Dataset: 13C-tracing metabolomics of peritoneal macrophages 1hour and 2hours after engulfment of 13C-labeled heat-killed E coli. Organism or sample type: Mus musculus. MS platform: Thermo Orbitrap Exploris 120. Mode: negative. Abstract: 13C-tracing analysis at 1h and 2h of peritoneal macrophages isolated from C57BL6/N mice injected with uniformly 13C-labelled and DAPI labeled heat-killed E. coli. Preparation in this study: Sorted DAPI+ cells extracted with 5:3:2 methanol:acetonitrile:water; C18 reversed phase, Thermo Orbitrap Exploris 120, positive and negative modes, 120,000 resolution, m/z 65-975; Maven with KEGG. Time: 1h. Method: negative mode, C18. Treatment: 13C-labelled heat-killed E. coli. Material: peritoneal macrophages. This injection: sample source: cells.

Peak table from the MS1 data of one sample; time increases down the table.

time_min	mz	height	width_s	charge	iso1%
2.02	157.087	1.0e5	3	-	-
2.02	185.118	9.5e4	5	-	-
2.02	132.868	1.5e5	14	-	-
2.02	299.186	1.4e5	3	-	-
2.02	461.249	1.4e5	2	-	-
2.02	135.945	1.0e5	2	-	-
2.02	285.171	9.3e4	2	-	-
2.03	585.341	4.1e5	1	-	-
2.03	237.150	3.2e5	2	-	-
2.03	389.286	1.7e5	4	-	-
2.03	229.145	2.1e5	4	-	-
2.03	112.999	9.8e4	7	-	-
2.04	417.211	7.4e5	2	1	20
2.04	224.028	5.3e5	2	-	-
2.04	353.215	4.5e5	2	1	24
2.04	511.304	3.1e5	2	1	40
2.04	161.914	1.9e5	11	-	-
2.04	185.155	1.5e5	5	-	-
2.04	503.108	1.4e5	2	-	-
2.04	283.192	2.3e5	3	-	-
2.04	462.257	2.2e5	2	-	-
2.04	363.221	2.0e5	1	-	-
2.04	417.089	1.0e5	5	-	-
2.04	343.995	1.0e5	6	-	-
2.05	425.258	6.0e5	2	1	19
2.05	321.211	4.2e5	2	-	-
2.05	445.187	3.7e5	2	1	33
2.05	83.025	2.5e5	1	-	-
2.05	463.316	2.5e5	3	-	-
2.05	537.320	2.3e5	1	-	-
2.05	390.269	1.5e5	1	-	-
2.05	134.897	1.2e5	1	-	-
2.05	425.240	1.0e5	5	-	-
2.05	466.310	1.0e5	2	-	-
2.05	351.220	3.4e5	2	-	-
2.05	788.428	2.1e5	2	-	-
2.05	462.313	1.7e5	2	-	-
2.05	389.335	1.4e5	4	-	-
2.05	469.818	1.2e5	2	-	-
2.05	406.307	1.0e5	3	-	-
2.05	489.278	4.0e5	2	-	-
2.05	464.320	3.0e5	2	-	-
2.05	342.173	2.0e5	2	-	-
2.05	93.824	1.8e5	4	-	-
2.05	501.111	1.6e5	15	-	-
2.05	803.563	1.4e5	8	-	-
2.05	363.275	1.2e5	3	-	-
2.06	903.463	9.9e5	2	2	100
2.06	352.202	6.4e5	7	-	-
2.06	747.566	4.8e5	14	1	41
2.06	389.287	2.6e5	4	-	-
2.06	513.310	2.0e5	1	-	-
2.06	826.561	1.9e5	13	-	-
2.06	966.514	1.8e5	6	-	-
2.06	940.463	1.7e5	2	2	167
2.06	255.160	1.6e5	3	-	-
2.06	802.597	1.2e5	5	-	-
2.06	809.516	1.2e5	3	-	-
2.06	347.226	1.2e5	1	-	-
2.06	919.458	6.7e5	2	2	82
2.06	666.060	4.9e5	2	1	50
2.06	347.094	4.8e5	10	-	-
2.06	195.139	3.1e5	1	-	-
2.06	932.467	3.1e5	2	2	82
2.06	924.468	1.7e5	1	2	124
2.06	359.262	1.5e5	15	-	-
2.06	457.818	1.4e5	2	-	-
2.06	557.336	1.1e5	2	-	-
2.07	358.242	8.8e5	2	1	33
2.07	431.220	4.6e5	2	-	-
2.07	525.201	3.9e5	17	-	-
2.07	778.560	1.8e5	6	-	-
2.07	490.281	1.2e5	2	-	-
2.07	463.265	1.1e5	1	-	-
2.07	805.578	9.3e4	5	-	-
2.07	757.915	3.1e5	4	-	-
2.07	461.249	2.5e5	2	2	47
2.07	435.278	1.8e5	6	-	-
2.07	967.016	1.6e5	4	2	61
2.07	763.588	1.3e5	6	-	-
2.07	121.016	9.4e4	2	-	-
2.07	738.508	9.2e4	2	-	-
2.08	223.134	2.4e5	2	-	-
2.08	134.897	1.4e5	2	-	-
2.08	445.248	1.2e5	3	-	-
2.08	780.918	1.1e5	4	-	-
2.08	702.507	1.1e5	7	-	-
2.08	439.273	1.1e5	2	-	-
2.08	796.425	1.1e5	4	-	-
2.08	285.207	8.7e5	2	1	17
2.08	227.165	8.3e5	2	-	-
2.08	792.576	3.9e5	9	-	-
2.08	371.244	2.3e5	4	-	-
2.08	349.091	2.3e5	5	-	-
2.08	417.172	1.6e5	4	-	-
2.08	92.928	1.5e5	8	-	-
2.08	136.893	1.5e5	7	-	-
2.08	297.207	1.2e5	3	-	-
2.08	958.011	1.0e5	2	-	-
2.09	169.123	3.8e5	3	-	-
2.09	479.295	3.7e5	2	-	-
2.09	959.019	3.1e5	6	2	75
2.09	403.252	3.0e5	9	-	-
2.09	299.223	2.7e5	3	-	-
2.09	299.081	1.9e5	10	-	-
2.09	277.051	1.5e5	4	-	-
2.09	365.234	1.4e5	3	-	-
2.09	783.901	1.4e5	6	2	78
2.09	531.248	1.2e5	6	-	-
2.09	495.300	1.2e5	2	-	-
2.09	864.576	2.6e5	8	-	-
2.09	409.262	2.2e5	13	-	-
2.09	455.276	2.1e5	5	-	-
2.09	790.559	1.4e5	7	-	-
2.09	816.532	1.4e5	2	-	-
2.09	448.167	1.2e5	2	-	-
2.09	814.560	1.1e5	3	-	-
2.09	389.254	1.0e5	4	-	-
2.09	239.094	1.0e5	1	-	-
2.10	765.913	5.5e5	6	2	73
2.10	357.247	3.0e5	5	-	-
2.10	871.691	2.6e5	11	-	-
2.10	351.219	1.9e5	3	-	-
2.10	431.185	1.8e5	2	-	-
2.10	374.245	1.7e5	1	-	-
2.10	869.610	1.3e5	2	-	-
2.10	788.914	1.3e5	2	-	-
2.10	457.258	1.2e5	4	-	-
2.10	850.560	1.2e5	8	-	-
2.10	391.252	1.1e5	2	-	-
2.10	758.417	2.4e5	5	-	-
2.10	819.595	1.9e5	11	-	-
2.10	830.591	1.9e5	11	-	-
2.10	359.120	1.8e5	11	-	-
2.10	207.139	1.7e5	3	-	-
2.10	305.209	1.4e5	2	-	-
2.10	858.678	1.3e5	2	-	-
2.10	522.222	1.2e5	4	-	-
2.10	379.297	1.1e5	2	-	-
2.10	861.550	9.8e4	2	-	-
2.10	311.117	7.8e5	12	-	-
2.10	631.516	3.3e5	1	-	-
2.10	565.396	2.8e5	1	-	-
2.10	243.160	1.7e5	5	-	-
2.10	866.590	1.7e5	9	-	-
2.10	526.203	1.7e5	13	-	-
2.10	227.202	1.5e5	16	-	-
2.10	820.967	1.3e5	9	-	-
2.10	375.271	1.2e5	4	-	-
2.10	794.548	1.2e5	3	-	-
2.11	446.171	9.9e5	11	-	-
2.11	241.181	5.4e5	5	-	-
2.11	571.327	3.8e5	2	-	-
2.11	462.257	3.8e5	1	-	-
2.11	958.517	3.3e5	6	-	-
2.11	358.122	2.1e5	3	-	-
2.11	841.578	2.1e5	4	-	-
2.11	804.576	1.9e5	8	-	-
2.11	431.177	1.8e5	5	-	-
2.11	87.009	1.5e5	5	-	-
2.11	812.970	1.4e5	3	-	-
2.11	237.098	1.2e5	3	-	-
2.11	590.339	1.1e5	2	-	-
2.11	248.080	1.0e5	2	-	-
2.11	377.273	2.0e5	11	-	-
2.11	868.607	1.8e5	4	-	-
2.11	716.524	1.6e5	7	-	-
2.11	960.026	1.5e5	5	-	-
2.11	147.959	1.3e5	9	-	-
2.11	399.252	1.3e5	7	-	-
2.11	433.335	1.1e5	2	-	-
2.11	385.154	1.0e5	2	-	-
2.12	585.492	3.4e5	2	-	-
2.12	471.264	3.0e5	7	-	-
2.12	758.918	1.8e5	5	-	-
2.12	523.217	1.5e5	2	-	-
2.12	417.268	3.5e5	7	-	-
2.12	844.607	3.3e5	14	-	-
2.12	545.264	2.6e5	9	-	-
2.12	93.824	2.3e5	4	-	-
2.12	253.181	2.3e5	3	-	-
2.12	167.144	2.2e5	1	-	-
2.12	468.235	2.0e5	4	-	-
2.12	444.198	1.7e5	7	-	-
2.12	746.513	1.7e5	7	-	-
2.12	763.532	1.4e5	3	-	-
2.12	415.211	1.4e5	4	-	-
2.12	596.393	1.2e5	3	-	-
2.12	367.272	1.2e5	2	-	-
2.12	796.426	1.2e5	2	-	-
2.12	291.200	1.1e5	2	-	-
2.12	427.201	1.1e5	2	-	-
2.12	451.180	9.6e4	2	-	-
2.13	758.498	5.7e5	10	-	-
2.13	389.285	4.2e5	9	-	-
2.13	429.333	3.1e5	2	-	-
2.13	802.560	2.5e5	5	-	-
2.13	390.329	2.4e5	6	-	-
2.13	489.147	2.4e5	11	-	-
2.13	384.176	2.1e5	11	-	-
